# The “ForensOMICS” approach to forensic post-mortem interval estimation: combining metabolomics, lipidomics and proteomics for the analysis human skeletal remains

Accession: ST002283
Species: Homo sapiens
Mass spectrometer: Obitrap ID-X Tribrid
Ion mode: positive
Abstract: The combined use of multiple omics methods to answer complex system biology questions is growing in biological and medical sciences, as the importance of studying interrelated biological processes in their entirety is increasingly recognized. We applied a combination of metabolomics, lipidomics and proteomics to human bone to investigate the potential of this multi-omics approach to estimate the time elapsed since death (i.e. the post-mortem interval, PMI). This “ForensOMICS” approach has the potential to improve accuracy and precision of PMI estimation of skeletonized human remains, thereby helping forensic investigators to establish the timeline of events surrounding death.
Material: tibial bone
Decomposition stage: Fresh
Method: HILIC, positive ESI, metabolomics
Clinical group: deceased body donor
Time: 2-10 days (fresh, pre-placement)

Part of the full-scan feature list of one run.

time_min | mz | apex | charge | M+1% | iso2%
4.28 | 124.087 | 1.5e5 | - | - | -
4.28 | 721.505 | 7.9e4 | - | - | -
4.29 | 114.102 | 4.2e4 | - | - | -
4.30 | 508.375 | 2.2e5 | 1 | 27 | -
4.30 | 158.092 | 5.6e4 | - | - | -
4.31 | 173.459 | 1.1e5 | - | - | -
4.31 | 593.087 | 6.0e4 | - | - | -
4.31 | 258.180 | 4.6e4 | - | - | -
4.32 | 128.106 | 9.9e4 | - | - | -
4.32 | 470.224 | 4.5e4 | - | - | -
4.34 | 518.320 | 1.4e5 | 1 | 31 | -
4.35 | 128.107 | 2.1e5 | - | - | -
4.35 | 137.045 | 1.1e5 | - | - | -
4.35 | 240.095 | 4.9e4 | - | - | -
4.35 | 414.234 | 4.8e4 | - | - | -
4.35 | 513.818 | 4.5e4 | - | - | -
4.35 | 305.085 | 4.5e4 | - | - | -
4.38 | 762.531 | 6.2e4 | 1 | 66 | -
4.38 | 487.104 | 4.5e4 | - | - | -
4.39 | 201.159 | 1.1e5 | - | - | -
4.40 | 173.461 | 1.4e5 | - | - | -
4.40 | 115.075 | 1.1e5 | - | - | -
4.40 | 132.101 | 1.0e5 | - | - | -
4.42 | 343.031 | 2.1e5 | - | - | -
4.42 | 279.069 | 2.0e5 | - | - | -
4.42 | 278.061 | 9.6e4 | - | - | -
4.42 | 345.029 | 9.4e4 | - | - | -
4.42 | 285.155 | 7.9e4 | - | - | -
4.42 | 307.137 | 6.1e4 | - | - | -
4.42 | 100.087 | 4.5e4 | - | - | -
4.42 | 156.113 | 4.2e4 | - | - | -
4.43 | 484.017 | 1.2e5 | - | - | -
4.43 | 281.067 | 8.9e4 | - | - | -
4.43 | 489.156 | 5.0e4 | - | - | -
4.44 | 482.020 | 2.9e5 | - | - | -
4.44 | 267.004 | 2.7e5 | - | - | -
4.44 | 469.024 | 1.6e5 | - | - | -
4.44 | 371.192 | 1.2e5 | 1 | 20 | -
4.44 | 239.033 | 1.1e5 | - | - | -
4.44 | 192.159 | 9.8e4 | - | - | -
